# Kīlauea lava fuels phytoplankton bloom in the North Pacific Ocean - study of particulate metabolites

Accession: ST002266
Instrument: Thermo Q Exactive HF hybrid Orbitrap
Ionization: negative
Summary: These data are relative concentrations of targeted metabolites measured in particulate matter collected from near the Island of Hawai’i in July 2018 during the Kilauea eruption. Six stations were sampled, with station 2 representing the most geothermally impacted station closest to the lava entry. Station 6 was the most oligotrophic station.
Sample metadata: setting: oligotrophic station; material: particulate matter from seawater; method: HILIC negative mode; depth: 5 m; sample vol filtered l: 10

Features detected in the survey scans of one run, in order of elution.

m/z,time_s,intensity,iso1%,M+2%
366.0355,343,8.6e4,-,-
125.8990,343,7.8e4,-,-
129.0911,344,5.6e4,-,-
60.8700,346,3.5e5,-,-
61.0268,346,1.7e5,-,-
196.9030,347,1.2e5,-,-
114.9330,348,2.0e5,-,-
306.0582,348,1.2e5,-,-
137.0267,348,1.1e5,-,-
250.1451,348,8.6e4,-,-
233.1544,348,6.4e4,-,-
251.0786,348,8.3e4,-,-
273.8835,348,7.2e4,-,-
60.9734,349,1.2e5,-,-
473.2834,349,1.1e5,-,-
281.2490,349,1.0e5,-,-
164.0710,350,2.1e5,-,-
61.0094,350,9.5e4,-,-
283.6296,350,8.4e4,-,-
214.0809,351,2.3e5,-,-
238.1086,351,9.7e4,-,-
239.1402,352,2.8e5,-,-
210.9316,352,1.1e5,-,-
134.8937,352,1.0e5,-,-
428.8376,352,8.6e4,-,-
101.0233,352,5.2e4,-,-
272.8836,353,2.5e5,-,-
232.9247,353,2.3e5,-,-
109.0397,353,1.6e5,-,-
60.9751,353,1.2e5,-,-
156.9958,353,7.5e4,-,-
135.9441,354,2.9e5,-,-
346.8724,355,1.1e5,-,-
169.0170,355,6.2e4,-,-
215.0920,355,5.1e4,-,-
164.0346,356,1.0e5,-,-
239.1130,357,6.4e4,-,-
87.0076,357,6.1e4,-,-
292.8919,359,1.8e5,-,-
60.9728,359,1.2e5,-,-
124.9905,360,7.9e4,-,-
117.0183,360,7.5e4,-,-
85.9984,360,6.9e4,-,-
310.9025,361,1.1e5,-,-
172.1213,361,8.1e4,-,-
61.0066,362,1.1e5,-,-
377.1428,362,8.6e4,-,-
215.0920,362,7.0e4,-,-
194.9396,362,7.0e4,-,-
238.1280,363,2.0e5,-,-
132.9834,363,8.5e4,-,-
112.9981,363,7.5e4,-,-
366.0356,364,8.2e4,-,-
136.9359,364,5.4e4,-,-
214.0805,365,2.9e5,-,-
61.0270,365,1.9e5,-,-
75.9934,365,1.1e5,-,-
61.0172,366,1.3e5,-,-
98.0236,366,7.3e4,-,-
152.0346,366,7.2e4,-,-
136.9571,366,5.6e4,-,-
61.0064,367,8.9e4,-,-
306.0690,368,1.3e5,-,-
85.9984,368,5.8e4,-,-
88.9869,368,5.2e4,-,-
346.9239,369,2.1e5,-,-
60.9787,369,8.2e4,-,-
115.0025,369,7.6e4,-,-
238.1088,370,7.3e4,-,-
60.9670,371,1.1e5,-,-
199.1699,371,8.7e4,-,-
61.1145,372,2.9e5,-,-
61.0358,372,1.6e5,-,-
61.0086,373,1.2e5,-,-
411.0905,373,1.1e5,-,-
222.9699,373,4.9e4,-,-
61.0164,375,1.0e5,-,-
61.0091,376,1.2e5,-,-
60.8695,377,3.3e5,-,-
268.9464,379,2.9e5,-,-
310.9026,379,8.7e4,-,-
170.0815,379,5.9e4,-,-
61.0075,380,1.1e5,-,-
134.8937,380,7.1e4,-,-
115.0391,381,9.0e4,-,-
366.0360,381,7.8e4,-,-
84.0079,382,8.9e4,-,-
325.1850,382,8.7e4,-,-
87.0076,382,8.1e4,-,-
105.9349,382,6.0e4,-,-
239.1129,382,5.6e4,-,-
238.1087,383,7.1e4,-,-
61.0103,384,9.3e4,-,-
281.2489,384,7.3e4,-,-
212.9376,385,1.1e5,-,-
167.0536,385,7.0e4,-,-
148.1124,385,6.9e4,-,-
60.9571,386,1.7e5,-,-
60.9761,386,1.1e5,-,-
109.0397,388,2.7e5,-,-
135.9442,389,2.8e5,-,-
60.9668,389,1.3e5,-,-
214.0812,390,2.1e5,-,-
61.0168,390,1.5e5,-,-
313.9319,390,5.8e4,-,-
95.9831,391,2.0e5,-,-
227.7573,391,1.4e5,-,-
134.8937,392,8.9e4,-,-
63.9996,392,7.5e4,-,-
60.8695,392,3.5e5,-,-
377.1425,392,6.4e4,-,-
124.9904,393,6.7e4,-,-
101.0233,393,5.9e4,-,-
88.9869,394,7.5e4,-,-
226.0833,395,9.2e4,-,-
210.9315,395,8.3e4,-,-
61.1145,396,3.2e5,-,-
265.1485,396,7.4e4,-,-
105.9349,396,7.2e4,-,-
338.9099,398,8.1e4,-,-
92.0242,398,7.9e4,-,-
116.9490,400,5.9e4,-,-
137.0266,401,7.6e4,-,-
156.9957,402,7.5e4,-,-
140.9854,404,3.1e5,-,-
71.0126,404,7.4e4,-,-
238.1088,405,5.8e4,-,-
411.0905,406,8.2e4,-,-
61.0169,407,1.8e5,-,-
61.0094,407,1.3e5,-,-
60.9666,408,1.8e5,-,-
117.0547,408,6.9e4,-,-
61.0358,410,1.5e5,-,-
61.9980,413,8.9e4,-,-
137.0267,413,7.2e4,-,-
233.1547,413,6.4e4,-,-
107.0352,414,2.3e5,-,-
61.0034,414,1.1e5,-,-
91.0290,414,6.1e4,-,-
60.9819,415,2.1e5,-,-
60.9764,415,1.2e5,-,-
115.0390,415,6.9e4,-,-
155.0818,415,5.6e4,-,-
148.1124,415,4.5e4,-,-
78.9657,415,1.8e5,-,-
283.1304,415,1.1e5,-,-
156.0658,415,4.8e4,-,-
130.0863,416,2.2e5,-,-
85.0283,416,2.1e5,-,-
227.7539,417,1.1e5,-,-
152.0014,419,9.6e4,-,-
169.0169,419,6.5e4,-,-
150.9374,420,5.3e4,-,-
130.0863,421,2.8e5,-,-
116.9490,421,9.5e4,-,-
82.9530,421,8.1e4,-,-
98.0236,421,7.3e4,-,-
140.0708,421,6.7e4,-,-
129.0912,423,6.8e4,-,-
61.0091,425,1.1e5,-,-
132.9834,426,2.1e5,-,-
128.0344,426,7.7e4,-,-
60.9573,427,1.5e5,-,-
60.9750,427,1.1e5,-,-
311.1693,427,8.3e4,-,-
61.9980,427,6.7e4,-,-
256.0863,428,1.4e5,-,-
61.0359,428,1.4e5,-,-
196.9031,428,1.0e5,-,-
88.9871,428,6.4e4,-,-
310.9024,429,9.3e4,-,-
155.9462,430,1.5e5,-,-
101.0233,430,7.7e4,-,-
136.9571,430,6.3e4,-,-
206.1629,430,5.7e4,-,-
117.9276,431,3.5e5,-,-
232.9248,431,2.1e5,-,-
174.9541,431,1.5e5,-,-
192.9109,431,1.3e5,-,-
313.9317,431,8.0e4,-,-
95.9750,431,7.8e4,-,-
208.9343,432,1.9e5,-,-
292.8919,432,1.1e5,-,-
117.0547,432,4.5e4,-,-
140.9647,433,9.9e4,-,-
61.0038,433,8.6e4,-,-
61.1146,434,3.1e5,-,-
215.1287,434,1.1e5,-,-
61.1122,434,8.1e4,-,-
229.1445,435,9.4e4,-,-
115.0391,435,6.8e4,-,-
156.0659,435,6.5e4,-,-
156.9433,436,1.4e5,-,-
325.1849,436,7.1e4,-,-
426.8392,436,6.8e4,-,-
60.9796,437,8.7e4,-,-
273.8913,437,7.9e4,-,-
137.0267,437,7.9e4,-,-
222.9698,437,7.1e4,-,-
338.9100,437,6.7e4,-,-
